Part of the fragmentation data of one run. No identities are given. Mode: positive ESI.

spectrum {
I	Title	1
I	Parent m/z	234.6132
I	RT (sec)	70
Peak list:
121.0490: 0.03
123.1243: 0.03
145.1622: 0.04
149.0555: 0.02
157.1197: 0.08
158.0603: 0.02
159.0869: 0.02
161.1440: 0.04
163.1458: 0.02
171.0645: 0.02
173.0953: 0.44
174.0990: 0.04
175.1102: 1.00
176.0976: 0.08
187.0936: 0.06
189.1481: 0.07
191.0975: 0.09
197.1137: 0.02
205.1862: 0.03
215.0915: 0.51
216.0943: 0.07
217.1815: 0.03
}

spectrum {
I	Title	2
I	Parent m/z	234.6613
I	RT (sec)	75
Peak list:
119.1028: 0.07
121.1096: 0.03
123.1012: 0.03
135.1321: 0.06
145.0877: 0.05
147.1096: 0.04
157.1335: 0.09
159.0775: 0.04
161.0751: 0.04
163.0576: 0.03
171.0724: 0.03
173.1390: 0.52
174.0835: 0.04
175.0990: 1.00
176.0931: 0.08
187.0895: 0.10
189.2305: 0.06
191.0928: 0.09
199.1187: 0.03
215.0949: 0.52
216.0635: 0.07
217.1399: 0.05
}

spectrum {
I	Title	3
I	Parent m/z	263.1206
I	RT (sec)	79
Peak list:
105.1294: 0.10
107.1345: 0.10
145.1798: 0.21
147.0350: 0.13
157.0630: 0.15
159.1519: 0.15
161.1105: 0.22
163.1116: 0.12
171.0828: 0.26
177.0914: 0.22
185.1246: 0.20
187.1659: 0.11
189.1381: 0.30
199.1961: 0.50
201.0970: 0.10
203.1094: 0.11
207.0212: 0.49
217.1482: 0.47
220.0538: 0.12
227.1054: 0.60
243.0799: 0.10
245.1348: 1.00
}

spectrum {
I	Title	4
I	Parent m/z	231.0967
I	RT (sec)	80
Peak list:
121.0231: 0.23
123.0500: 0.13
135.1050: 0.43
141.1459: 0.12
145.0833: 0.18
157.0924: 0.17
159.1342: 0.11
161.0594: 0.28
171.0771: 0.20
173.1441: 0.22
175.1568: 0.21
181.0817: 0.35
182.0665: 0.16
185.1313: 0.46
186.9916: 0.11
189.1428: 0.29
198.0851: 0.20
201.0280: 0.26
203.0760: 0.46
211.0652: 0.21
212.1772: 0.16
213.1100: 1.00
}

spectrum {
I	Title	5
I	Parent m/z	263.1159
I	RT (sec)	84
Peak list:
107.0928: 0.11
131.0937: 0.14
143.0360: 0.18
157.1294: 0.15
161.1243: 0.16
163.0814: 0.18
171.0669: 0.19
173.0849: 0.18
175.1302: 0.17
177.1002: 0.24
185.1413: 0.16
189.0468: 0.42
199.1224: 0.52
203.1526: 0.24
207.0797: 0.35
209.0952: 0.14
217.1227: 0.41
220.0219: 0.16
227.1146: 0.75
233.1157: 0.14
243.2325: 0.14
245.0881: 1.00
}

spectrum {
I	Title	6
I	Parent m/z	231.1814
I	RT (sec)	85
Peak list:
111.1177: 0.08
119.0226: 0.09
121.0688: 0.24
123.0459: 0.15
135.0615: 0.91
157.0804: 0.11
158.0954: 0.09
159.0860: 0.18
161.0908: 0.49
163.0288: 0.51
171.0843: 0.33
173.1317: 0.22
175.1055: 0.18
181.0625: 0.62
185.0712: 0.66
187.1669: 0.22
189.0792: 0.55
198.0815: 0.45
203.1100: 0.66
211.0846: 0.11
212.0895: 0.16
213.1405: 1.00
}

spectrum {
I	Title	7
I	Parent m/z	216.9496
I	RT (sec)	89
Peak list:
111.0163: 0.18
119.1464: 0.20
123.1043: 0.30
144.0972: 0.21
145.1413: 0.26
155.0141: 0.31
157.1451: 0.29
159.1022: 0.50
160.8976: 0.34
172.1471: 0.22
173.0574: 0.85
175.0740: 0.42
175.9908: 0.23
182.1250: 0.61
186.0099: 0.19
187.1632: 0.80
187.9749: 0.22
189.0873: 0.18
197.0743: 0.70
199.1208: 1.00
200.0486: 0.39
201.1169: 0.20
}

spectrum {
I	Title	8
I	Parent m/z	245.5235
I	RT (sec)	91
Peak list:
107.0988: 0.16
120.1034: 0.23
133.0372: 0.11
144.0535: 0.15
145.1743: 0.26
157.0633: 0.34
159.0984: 0.32
161.0905: 0.29
171.1398: 0.24
173.0971: 0.39
175.0623: 0.28
185.0675: 0.62
186.1284: 0.14
187.2260: 0.12
189.0402: 0.39
199.1340: 0.61
201.1085: 0.22
202.1124: 0.28
203.1794: 0.36
209.0944: 0.22
217.0898: 1.00
227.1002: 0.95
}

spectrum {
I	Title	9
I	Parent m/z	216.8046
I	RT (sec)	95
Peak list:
115.0846: 0.22
124.9906: 0.18
140.9340: 0.23
144.1129: 0.27
145.0258: 0.38
155.0946: 0.41
157.0557: 0.39
159.0499: 0.86
161.0530: 0.19
169.0845: 0.32
173.0440: 0.46
174.0531: 0.25
179.0216: 0.16
182.1446: 0.16
186.1160: 0.15
187.0626: 1.00
197.0449: 0.71
198.0917: 0.35
198.9612: 0.33
199.1884: 0.16
200.0328: 0.35
200.8347: 0.42
}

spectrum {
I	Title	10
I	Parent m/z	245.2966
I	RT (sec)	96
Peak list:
120.1031: 0.14
133.1356: 0.18
143.1365: 0.30
147.1089: 0.14
157.1206: 0.20
159.0875: 0.40
161.0975: 0.23
171.0640: 0.35
173.0928: 0.28
175.0567: 0.19
177.1170: 0.19
183.1873: 0.16
185.0559: 0.41
187.0741: 0.22
189.0938: 0.37
199.1503: 0.79
201.0519: 0.19
203.0792: 0.29
209.0414: 0.24
214.9974: 0.17
217.0920: 0.83
227.1309: 1.00
}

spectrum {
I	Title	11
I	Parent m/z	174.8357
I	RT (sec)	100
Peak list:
127.0843: 1.00
128.1453: 0.21
129.0143: 0.26
131.1450: 0.17
132.0518: 0.13
145.1180: 0.57
151.1789: 0.72
155.0842: 0.67
172.8658: 0.24
}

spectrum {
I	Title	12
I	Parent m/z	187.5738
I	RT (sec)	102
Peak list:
114.0519: 0.04
141.9851: 1.00
144.9764: 0.25
151.9591: 0.08
156.1152: 0.19
156.9228: 0.03
159.0249: 0.09
160.0057: 0.66
163.9869: 0.02
169.0530: 0.22
171.0527: 0.09
177.0484: 0.02
}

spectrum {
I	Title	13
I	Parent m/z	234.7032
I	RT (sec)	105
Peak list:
111.1479: 0.03
119.1290: 0.03
121.1604: 0.02
123.1176: 0.04
135.0800: 0.03
145.0943: 0.05
147.0906: 0.05
157.1282: 0.08
159.0735: 0.04
161.0747: 0.04
163.1180: 0.03
173.1066: 0.60
174.1411: 0.03
175.1060: 1.00
176.1217: 0.09
187.0884: 0.12
189.1016: 0.10
191.0664: 0.05
205.1741: 0.03
215.1060: 0.44
216.1042: 0.06
217.1486: 0.06
}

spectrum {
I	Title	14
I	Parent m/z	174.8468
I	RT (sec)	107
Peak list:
115.0210: 0.09
132.0461: 0.49
133.1108: 0.08
137.0520: 0.15
138.9628: 1.00
145.0825: 0.28
154.8037: 0.52
155.0962: 0.53
156.0813: 0.57
159.1562: 0.02
}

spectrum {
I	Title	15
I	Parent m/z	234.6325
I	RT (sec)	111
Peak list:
119.1251: 0.03
145.1257: 0.06
147.1152: 0.04
149.0791: 0.02
157.1275: 0.06
159.1229: 0.06
161.1669: 0.02
163.0793: 0.04
171.0258: 0.02
173.1226: 0.46
174.0411: 0.06
175.1091: 1.00
176.1296: 0.11
187.1300: 0.10
188.2373: 0.02
189.1294: 0.09
191.1059: 0.11
199.0464: 0.02
205.1217: 0.02
215.1482: 0.54
216.0693: 0.05
217.0441: 0.05
}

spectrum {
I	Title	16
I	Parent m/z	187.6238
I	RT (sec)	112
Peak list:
125.0840: 0.04
135.9275: 0.08
141.9660: 1.00
145.1776: 0.09
156.9792: 0.01
159.0926: 0.64
159.9401: 0.91
160.2000: 0.06
160.8007: 0.03
161.0559: 0.03
162.0492: 0.23
163.9275: 0.18
}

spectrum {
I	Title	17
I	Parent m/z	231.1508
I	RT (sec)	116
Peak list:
121.0148: 0.15
122.0475: 0.20
135.0502: 0.66
143.1127: 0.13
145.1558: 0.17
147.1055: 0.18
161.0940: 0.51
163.0290: 0.17
170.1223: 0.23
173.1390: 0.56
175.1366: 0.29
181.0788: 0.33
185.1203: 0.19
188.0952: 0.21
189.1098: 0.44
195.1253: 0.33
197.9754: 0.16
201.0815: 0.34
203.1599: 0.64
211.0453: 0.25
213.0626: 1.00
213.1755: 0.22
}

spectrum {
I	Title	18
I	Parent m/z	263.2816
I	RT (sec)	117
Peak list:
119.1128: 0.10
133.1327: 0.10
143.0461: 0.17
147.1266: 0.12
149.1011: 0.10
157.0556: 0.12
159.1297: 0.11
161.0746: 0.23
163.0591: 0.12
173.0925: 0.11
177.1208: 0.18
185.1307: 0.11
189.0808: 0.36
199.1398: 0.49
203.0893: 0.12
207.0914: 0.37
209.1022: 0.16
217.1392: 0.29
220.0654: 0.16
227.0885: 0.53
235.0688: 0.16
245.0993: 1.00
}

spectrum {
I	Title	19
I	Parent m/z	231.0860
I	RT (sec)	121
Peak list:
121.0999: 0.13
123.1612: 0.15
135.1198: 0.64
152.9598: 0.13
159.1149: 0.11
163.0671: 0.28
170.1232: 0.19
171.0384: 0.16
173.1376: 0.33
175.1100: 0.15
181.0738: 0.31
185.0654: 0.27
187.0875: 0.14
189.1064: 0.49
195.0829: 0.14
197.9811: 0.14
201.0738: 0.28
203.1351: 0.40
204.9296: 0.10
211.0128: 0.15
211.9025: 0.14
213.0896: 1.00
}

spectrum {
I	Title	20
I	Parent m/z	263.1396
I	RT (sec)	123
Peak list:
143.1190: 0.15
145.0820: 0.15
147.1275: 0.20
157.0703: 0.14
159.0842: 0.14
161.1226: 0.22
163.1608: 0.26
173.0146: 0.14
177.1507: 0.24
181.0678: 0.14
185.0826: 0.16
189.0481: 0.40
199.1125: 0.51
201.1125: 0.15
207.0786: 0.41
209.0646: 0.20
217.1128: 0.30
220.0411: 0.15
227.1210: 0.85
235.0101: 0.17
243.1283: 0.20
245.1033: 1.00
}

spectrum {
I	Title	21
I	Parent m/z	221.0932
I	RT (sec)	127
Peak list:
101.1322: 0.03
111.0244: 0.36
119.0834: 0.04
121.1612: 0.22
133.0512: 0.20
135.0509: 0.04
137.0798: 0.28
147.1883: 0.06
149.1039: 0.45
157.0176: 0.15
159.0923: 0.22
161.0874: 0.29
162.0506: 0.06
163.1181: 0.74
177.0131: 0.39
187.8658: 0.06
191.2013: 0.54
192.1015: 0.56
193.1053: 0.13
201.1023: 0.57
203.1373: 1.00
204.0434: 0.16
}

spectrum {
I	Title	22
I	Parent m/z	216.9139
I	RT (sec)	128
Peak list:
108.9970: 0.20
119.0759: 0.12
126.9282: 0.12
133.0687: 0.31
145.1759: 0.25
155.9923: 0.11
157.1084: 0.83
159.0781: 0.25
161.0381: 0.54
169.0847: 0.17
170.9445: 0.24
173.0935: 1.00
174.1026: 0.20
175.0750: 0.59
175.2015: 0.15
182.1159: 0.11
184.1468: 0.23
187.1276: 0.83
189.1658: 0.26
197.1155: 0.32
199.1324: 0.87
201.1295: 0.35
}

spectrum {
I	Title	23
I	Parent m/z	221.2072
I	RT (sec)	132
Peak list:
111.0653: 0.52
119.1460: 0.10
123.1047: 0.18
135.1165: 0.29
146.9725: 0.15
147.1692: 0.09
148.1777: 0.12
149.0217: 0.31
151.0210: 0.09
161.1131: 0.39
163.0712: 0.55
173.1773: 0.10
175.0861: 0.22
177.0159: 0.28
191.0966: 0.33
193.1840: 0.38
195.9287: 0.15
200.8884: 0.26
201.1591: 0.79
202.0050: 0.13
202.2015: 0.08
203.2332: 1.00
}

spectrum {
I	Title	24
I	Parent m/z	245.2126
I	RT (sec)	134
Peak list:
143.0514: 0.32
145.1269: 0.18
151.1978: 0.17
157.0489: 0.38
159.1108: 0.48
161.1086: 0.31
163.0020: 0.17
171.0733: 0.52
173.1336: 0.31
175.0404: 0.36
177.0229: 0.16
185.1182: 0.70
189.0494: 0.41
199.0860: 0.59
201.0674: 0.30
203.1510: 0.31
209.1194: 0.24
215.0791: 0.24
215.9938: 0.17
217.1425: 0.86
225.0716: 0.23
227.0987: 1.00
}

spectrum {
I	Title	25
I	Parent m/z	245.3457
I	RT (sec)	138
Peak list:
131.0682: 0.11
143.0714: 0.21
145.1110: 0.17
157.0493: 0.29
159.0704: 0.43
161.1209: 0.23
171.1174: 0.16
173.0742: 0.27
175.1199: 0.29
177.0299: 0.25
185.1499: 0.39
187.0852: 0.28
189.0901: 0.26
190.1566: 0.13
199.1422: 0.76
203.0986: 0.29
203.9891: 0.12
209.0960: 0.53
215.1115: 0.22
217.1143: 0.56
225.1047: 0.30
227.0539: 1.00
}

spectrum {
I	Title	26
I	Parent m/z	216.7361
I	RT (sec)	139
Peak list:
136.9593: 0.10
138.1156: 0.18
142.0220: 0.08
145.1902: 0.39
155.1468: 0.21
156.0220: 0.06
157.0747: 0.46
159.0619: 0.34
161.1149: 0.06
169.0528: 0.12
169.9991: 0.16
171.1681: 0.06
173.1498: 0.57
182.0954: 0.27
187.1278: 1.00
189.2404: 0.13
191.9275: 0.07
197.0853: 0.68
198.2094: 0.15
198.8659: 0.11
200.0182: 0.31
200.9120: 0.34
}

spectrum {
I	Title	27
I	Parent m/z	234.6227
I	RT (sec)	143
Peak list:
111.1289: 0.04
119.1261: 0.04
121.0710: 0.02
135.0748: 0.05
145.1834: 0.06
157.0835: 0.04
158.0957: 0.02
159.1619: 0.05
161.1347: 0.03
173.0893: 0.54
174.0902: 0.05
175.1244: 1.00
176.1272: 0.09
187.1010: 0.11
188.0735: 0.02
188.8704: 0.02
189.1259: 0.05
191.0653: 0.04
205.2089: 0.02
215.0984: 0.58
216.0843: 0.08
217.0818: 0.04
}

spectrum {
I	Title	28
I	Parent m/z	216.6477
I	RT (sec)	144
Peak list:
113.0532: 0.09
120.0823: 0.05
133.1446: 0.21
145.1772: 0.03
155.1465: 0.09
156.0023: 0.08
157.0318: 0.17
159.1193: 0.22
167.1156: 0.06
169.1343: 0.18
173.0727: 0.82
174.1480: 0.22
174.9903: 0.25
182.1776: 0.07
187.1887: 1.00
188.1141: 0.04
197.1172: 0.38
199.0797: 0.09
200.9948: 0.12
213.8013: 0.04
}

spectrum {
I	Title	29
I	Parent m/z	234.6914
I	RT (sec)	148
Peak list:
121.0761: 0.03
135.1717: 0.03
145.1264: 0.06
147.0368: 0.02
157.0873: 0.09
158.0208: 0.03
159.0420: 0.03
161.1609: 0.06
163.1983: 0.02
173.0996: 0.64
174.0808: 0.03
175.0965: 1.00
176.1416: 0.16
177.0782: 0.03
187.1162: 0.16
189.1609: 0.08
191.0950: 0.09
197.0959: 0.04
205.1072: 0.03
215.1264: 0.64
216.1359: 0.10
217.1370: 0.07
}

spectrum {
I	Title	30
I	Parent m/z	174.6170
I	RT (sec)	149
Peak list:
114.0222: 0.36
117.0474: 0.44
131.8615: 0.08
145.1778: 1.00
154.8089: 0.11
156.0503: 0.26
158.1156: 0.71
159.0261: 0.71
159.1821: 0.33
}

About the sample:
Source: Fungi
Instrument: amaZon X
Preparation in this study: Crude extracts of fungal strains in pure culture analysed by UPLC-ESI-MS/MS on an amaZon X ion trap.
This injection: method: UPLC-ESI-MS/MS, amaZon X; material: crude extract of pure fungal culture; setting: root endosphere isolate
Data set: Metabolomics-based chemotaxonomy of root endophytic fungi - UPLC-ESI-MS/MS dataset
